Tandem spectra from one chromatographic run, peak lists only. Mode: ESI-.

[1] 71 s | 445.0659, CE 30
Major (30-100%): 59.0138 / 355.1679. Moderate (5-30%): 385.1789 / 427.0544. Minor (0-5%): 284.9754 / 353.0390.

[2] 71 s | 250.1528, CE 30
Major (30-100%): 250.1533. Moderate (5-30%): 50.0807 / 105.8590.

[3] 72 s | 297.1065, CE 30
Major (30-100%): 59.0138 / 110.9694 / 121.0297 / 163.0335 / 215.0924 / 253.2206.

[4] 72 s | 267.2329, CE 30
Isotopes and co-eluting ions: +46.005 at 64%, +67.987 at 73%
Major (30-100%): 267.2328. Minor (0-5%): 83.9480.

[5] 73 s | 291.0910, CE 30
Major (30-100%): 59.0140 / 291.0907. Moderate (5-30%): 259.1940.

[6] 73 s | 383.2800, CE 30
Major (30-100%): 59.0139 / 324.8232 / 338.6558 / 383.2796. Moderate (5-30%): 61.9884.

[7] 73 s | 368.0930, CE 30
Major (30-100%): 368.0900. Moderate (5-30%): 352.0575. Minor (0-5%): 61.9882 / 181.9951 / 232.1808 / 283.9955 / 331.4124.

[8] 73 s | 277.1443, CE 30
Major (30-100%): 59.0138 / 79.9579 / 121.0295 / 125.0483 / 217.1095 / 277.1471.

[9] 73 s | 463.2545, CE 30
Major (30-100%): 57.0346 / 59.0138 / 61.9882 / 87.0086 / 99.0448 / 145.0506 / 217.0037.

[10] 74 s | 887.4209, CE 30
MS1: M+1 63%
Major (30-100%): 127.1256 / 235.4507.

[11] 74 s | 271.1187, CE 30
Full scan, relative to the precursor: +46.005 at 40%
Major (30-100%): 59.0141 / 73.0293 / 87.0088 / 213.1509 / 271.1205. Moderate (5-30%): 68.9503 / 97.0662 / 155.1984.

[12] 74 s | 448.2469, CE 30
Major (30-100%): 61.9883 / 448.2467. Moderate (5-30%): 152.9967 / 171.0069. Minor (0-5%): 59.0139 / 78.9592 / 225.0071 / 374.2094.

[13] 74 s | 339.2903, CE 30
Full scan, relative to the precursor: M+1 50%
Major (30-100%): 339.2938. Moderate (5-30%): 51.0012 / 59.0139 / 220.8487 / 295.2316.

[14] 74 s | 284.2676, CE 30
Major (30-100%): 284.2680. Moderate (5-30%): 59.0140 / 87.0088 / 164.9936 / 233.0508 / 247.8217.

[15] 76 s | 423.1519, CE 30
Major (30-100%): 61.9883 / 74.9726 / 202.8566 / 206.9435 / 226.2299 / 297.7466 / 358.3997.

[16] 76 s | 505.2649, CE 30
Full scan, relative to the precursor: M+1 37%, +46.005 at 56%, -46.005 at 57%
Major (30-100%): 61.9884 / 87.0087 / 97.0659 / 113.0611 / 119.0353 / 347.3570 / 487.0226.

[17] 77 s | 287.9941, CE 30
Major (30-100%): 59.0138. Moderate (5-30%): 227.9737 / 231.1909.

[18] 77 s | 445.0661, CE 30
Major (30-100%): 59.0138 / 355.1678. Moderate (5-30%): 385.1786 / 427.0543.

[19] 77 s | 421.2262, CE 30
Major (30-100%): 59.0139 / 80.9650 / 97.0670 / 421.2222. Moderate (5-30%): 52.0397 / 101.8825 / 367.0903.

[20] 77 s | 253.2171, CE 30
Major (30-100%): 209.1559 / 253.2177.

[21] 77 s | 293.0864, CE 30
Major (30-100%): 59.0138 / 233.1035. Minor (0-5%): 217.0721.

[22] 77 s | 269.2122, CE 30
Major (30-100%): 269.2124 / 269.2494. Moderate (5-30%): 269.1395 / 269.1766.

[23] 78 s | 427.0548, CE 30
Major (30-100%): 59.0139 / 367.0923 / 427.0577. Moderate (5-30%): 74.9518 / 120.0217 / 145.0377 / 201.8105 / 205.1605 / 213.9381 / 238.9349.

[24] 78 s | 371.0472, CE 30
Major (30-100%): 353.0375. Moderate (5-30%): 59.0139 / 205.9039 / 291.9018.

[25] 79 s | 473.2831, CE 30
Major (30-100%): 59.0138. Moderate (5-30%): 473.2815.

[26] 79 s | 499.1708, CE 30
Major (30-100%): 112.9855. Moderate (5-30%): 68.9959 / 247.8378 / 303.8107. Minor (0-5%): 54.8997 / 164.1596 / 359.6761.

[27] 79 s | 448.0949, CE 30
Major (30-100%): 61.9883. Moderate (5-30%): 59.0139. Minor (0-5%): 110.4062 / 155.7151 / 221.3229.

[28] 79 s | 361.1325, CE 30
Major (30-100%): 59.0139 / 361.1328. Moderate (5-30%): 110.1245 / 129.0922.

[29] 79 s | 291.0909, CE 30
Major (30-100%): 59.0139 / 73.4230 / 120.7364 / 170.0062 / 291.0929.

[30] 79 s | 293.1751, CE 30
Major (30-100%): 59.0138 / 233.1034. Minor (0-5%): 217.0720 / 234.1047.

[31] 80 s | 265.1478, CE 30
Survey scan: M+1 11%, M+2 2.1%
Major (30-100%): 265.1480. Moderate (5-30%): 96.9600.

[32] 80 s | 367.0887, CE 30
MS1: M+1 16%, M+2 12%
Major (30-100%): 352.0574. Moderate (5-30%): 59.3449 / 85.1351 / 111.7280 / 152.0267 / 210.4998 / 283.9946.

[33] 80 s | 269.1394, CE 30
Major (30-100%): 69.0473.

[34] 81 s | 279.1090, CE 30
Major (30-100%): 55.9995 / 56.4996 / 73.5473 / 75.6452 / 145.8600 / 173.4405.

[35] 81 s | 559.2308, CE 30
Major (30-100%): 173.0455. Moderate (5-30%): 143.0720 / 145.0501 / 352.7584 / 473.5325.

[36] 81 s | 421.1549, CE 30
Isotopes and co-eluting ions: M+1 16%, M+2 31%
Major (30-100%): 59.0138 / 80.9651 / 127.8915 / 367.0899.

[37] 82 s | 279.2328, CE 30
Major (30-100%): 279.2331. Moderate (5-30%): 67.9455.

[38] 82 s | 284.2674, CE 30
Major (30-100%): 284.2672. Moderate (5-30%): 59.0138 / 104.0557 / 243.0723.

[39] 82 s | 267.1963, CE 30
Major (30-100%): 267.1970. Moderate (5-30%): 168.1418.

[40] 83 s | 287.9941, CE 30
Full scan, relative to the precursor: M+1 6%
Major (30-100%): 59.0138. Moderate (5-30%): 118.0318 / 227.9742.

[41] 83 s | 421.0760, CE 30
Major (30-100%): 59.0140 / 65.9660 / 80.9651 / 82.0877 / 113.0606 / 200.8185 / 205.0070 / 367.0890.

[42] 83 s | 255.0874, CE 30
Major (30-100%): 173.0454.

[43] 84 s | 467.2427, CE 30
Major (30-100%): 59.0138. Moderate (5-30%): 232.5720 / 381.2719 / 384.9418.

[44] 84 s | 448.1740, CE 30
Major (30-100%): 61.9883. Moderate (5-30%): 226.0097 / 254.2909 / 292.8753.

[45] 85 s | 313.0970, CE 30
Major (30-100%): 91.0219. Moderate (5-30%): 59.0138 / 74.9909 / 143.9012 / 145.9054 / 313.0944.

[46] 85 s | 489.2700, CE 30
Major (30-100%): 59.0139 / 87.0086 / 90.0786 / 99.0457.

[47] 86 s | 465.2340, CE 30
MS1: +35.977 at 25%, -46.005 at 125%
Major (30-100%): 54.2083 / 61.9882 / 73.5044 / 91.8960 / 106.3971.

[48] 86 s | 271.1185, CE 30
Major (30-100%): 87.0087 / 271.1199.

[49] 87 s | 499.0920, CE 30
Major (30-100%): 112.9854. Moderate (5-30%): 59.0139 / 66.9436 / 68.9958 / 77.0878 / 174.7837 / 241.7883 / 249.8271.

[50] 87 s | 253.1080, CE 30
Major (30-100%): 209.1546. Moderate (5-30%): 72.0910 / 146.0891 / 154.0809.

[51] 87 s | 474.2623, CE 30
Major (30-100%): 59.0138 / 474.2673. Moderate (5-30%): 60.0173 / 61.9882 / 78.9588 / 152.9962 / 171.0070 / 367.0896 / 400.2282. Minor (0-5%): 217.0032.

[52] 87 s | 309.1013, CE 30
Major (30-100%): 219.0521 / 291.0911. Moderate (5-30%): 150.9889 / 155.1084 / 291.2003.

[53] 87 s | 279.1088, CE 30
Major (30-100%): 50.2612 / 55.8331 / 67.5892 / 89.6554 / 273.9651.

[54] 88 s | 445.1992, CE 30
Major (30-100%): 59.0138 / 353.0354 / 427.0555. Moderate (5-30%): 81.9966 / 284.9745 / 346.6746.

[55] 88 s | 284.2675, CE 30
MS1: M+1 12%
Major (30-100%): 284.2669. Moderate (5-30%): 55.1377 / 57.4273 / 59.0139 / 59.0810 / 204.6498 / 240.3240.

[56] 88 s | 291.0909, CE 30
Major (30-100%): 54.2971 / 59.0139 / 291.0912.

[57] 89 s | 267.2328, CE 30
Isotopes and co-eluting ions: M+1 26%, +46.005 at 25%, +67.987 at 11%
Major (30-100%): 267.2342. Minor (0-5%): 188.8323.

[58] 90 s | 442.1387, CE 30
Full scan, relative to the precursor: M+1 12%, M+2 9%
Major (30-100%): 61.9882. Moderate (5-30%): 59.0139 / 123.8503 / 239.1857 / 257.9898 / 426.0826.

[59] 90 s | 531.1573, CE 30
Major (30-100%): 59.0139 / 87.0088 / 106.1130 / 125.8594 / 145.0506 / 325.2021 / 414.6809 / 416.6603 / 489.4529.

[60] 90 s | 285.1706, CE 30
Major (30-100%): 59.0139 / 87.0091 / 96.9988 / 140.9835 / 151.8757 / 285.1727.

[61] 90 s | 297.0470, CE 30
Major (30-100%): 71.8829 / 87.9462 / 94.0479 / 159.1842 / 297.0480.

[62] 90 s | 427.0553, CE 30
Major (30-100%): 59.0138 / 112.1347 / 124.9390 / 367.0875 / 427.0549.

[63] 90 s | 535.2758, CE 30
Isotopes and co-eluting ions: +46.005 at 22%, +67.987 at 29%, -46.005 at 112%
Major (30-100%): 59.0139 / 83.7146 / 84.3790 / 102.0973 / 338.4226.

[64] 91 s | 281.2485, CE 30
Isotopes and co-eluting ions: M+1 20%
Major (30-100%): 281.2486. Minor (0-5%): 197.0987.

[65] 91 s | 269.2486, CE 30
Major (30-100%): 269.2493. Moderate (5-30%): 118.0923.

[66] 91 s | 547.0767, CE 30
Major (30-100%): 59.0139 / 281.7687. Moderate (5-30%): 89.1268 / 343.1529 / 492.9116 / 497.7618.

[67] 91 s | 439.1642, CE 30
Major (30-100%): 361.1329. Moderate (5-30%): 59.0139 / 121.0671 / 299.8615 / 421.0988. Minor (0-5%): 74.9676 / 78.8878 / 366.7465.

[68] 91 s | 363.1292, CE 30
Major (30-100%): 59.0138 / 363.1320. Moderate (5-30%): 99.0458 / 165.8439 / 201.0681 / 272.7436 / 303.1459.

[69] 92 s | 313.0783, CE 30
Major (30-100%): 91.0219. Moderate (5-30%): 59.0139 / 74.9908.

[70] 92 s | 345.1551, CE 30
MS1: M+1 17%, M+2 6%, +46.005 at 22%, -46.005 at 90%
Major (30-100%): 59.0138 / 87.0090 / 345.1580. Moderate (5-30%): 199.0576.

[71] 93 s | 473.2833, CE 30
Major (30-100%): 59.0138 / 473.2831. Minor (0-5%): 87.0087 / 151.9012 / 272.7855.

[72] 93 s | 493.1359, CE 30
Major (30-100%): 112.9854. Moderate (5-30%): 59.0140 / 61.9885 / 68.9958 / 248.2520 / 321.9803.

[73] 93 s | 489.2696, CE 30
Major (30-100%): 57.0343 / 59.0139 / 280.7381 / 489.2683. Moderate (5-30%): 60.9061.

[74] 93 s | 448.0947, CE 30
Major (30-100%): 59.0138 / 61.9884 / 153.0014 / 243.0738 / 295.3583 / 316.2706.

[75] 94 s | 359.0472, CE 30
Major (30-100%): 59.0139. Moderate (5-30%): 59.9330 / 147.9371 / 201.0773.

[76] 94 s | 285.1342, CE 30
Major (30-100%): 59.0140.

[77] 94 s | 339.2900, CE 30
Major (30-100%): 339.2928. Moderate (5-30%): 59.0139 / 124.1524 / 165.8975 / 313.7215.

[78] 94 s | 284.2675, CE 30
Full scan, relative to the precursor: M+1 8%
Major (30-100%): 284.2665. Moderate (5-30%): 59.0139 / 65.0782 / 80.0954.

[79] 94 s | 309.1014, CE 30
Major (30-100%): 150.9894. Moderate (5-30%): 86.0664 / 87.0090 / 192.8606.

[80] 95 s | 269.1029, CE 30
Major (30-100%): 264.0248.

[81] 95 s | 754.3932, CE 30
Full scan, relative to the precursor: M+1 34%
Major (30-100%): 109.0659 / 301.2175. Moderate (5-30%): 680.3596.

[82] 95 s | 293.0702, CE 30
Major (30-100%): 59.0138 / 293.0713. Moderate (5-30%): 71.8776 / 193.1602 / 233.1034.

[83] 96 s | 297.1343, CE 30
Major (30-100%): 59.0139.

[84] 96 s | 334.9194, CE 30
Major (30-100%): 59.0139 / 87.0086 / 143.8605.

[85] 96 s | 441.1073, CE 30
Major (30-100%): 59.0139 / 363.1320 / 425.0761. Moderate (5-30%): 61.9885 / 200.1428 / 278.2921 / 357.0150.

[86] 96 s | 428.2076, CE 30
Major (30-100%): 286.9091 / 354.1353 / 371.1383.

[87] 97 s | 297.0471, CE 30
Major (30-100%): 87.0089 / 213.8161 / 297.0514.

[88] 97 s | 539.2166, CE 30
Major (30-100%): 61.9883 / 97.0660 / 100.9337 / 101.0245 / 157.0506 / 158.9754 / 159.0668. Moderate (5-30%): 67.9745.

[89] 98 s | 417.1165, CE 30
Major (30-100%): 59.0138. Moderate (5-30%): 87.0087 / 99.0454 / 387.7509.

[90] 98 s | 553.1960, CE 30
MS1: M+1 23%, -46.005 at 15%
Major (30-100%): 173.0457. Moderate (5-30%): 76.9559 / 223.8667 / 261.0561 / 491.2847.

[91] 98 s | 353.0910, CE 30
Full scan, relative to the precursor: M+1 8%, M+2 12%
Major (30-100%): 59.0138 / 293.0702. Minor (0-5%): 175.1390.

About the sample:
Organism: Caenorhabditis elegans
Acquired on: Thermo Orbitrap ID-X Tribrid
Study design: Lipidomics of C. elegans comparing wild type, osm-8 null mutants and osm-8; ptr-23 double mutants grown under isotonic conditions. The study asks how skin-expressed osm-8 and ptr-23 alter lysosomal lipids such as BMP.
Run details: medium: NGM plates with OP50, 51 mM NaCl; method: negative mode lipidomics, C18; material: whole worms (day 1 adults); time: day 1 adult; genotype: osm-8(dr170) ptr-23(dr180) double mutant
Project: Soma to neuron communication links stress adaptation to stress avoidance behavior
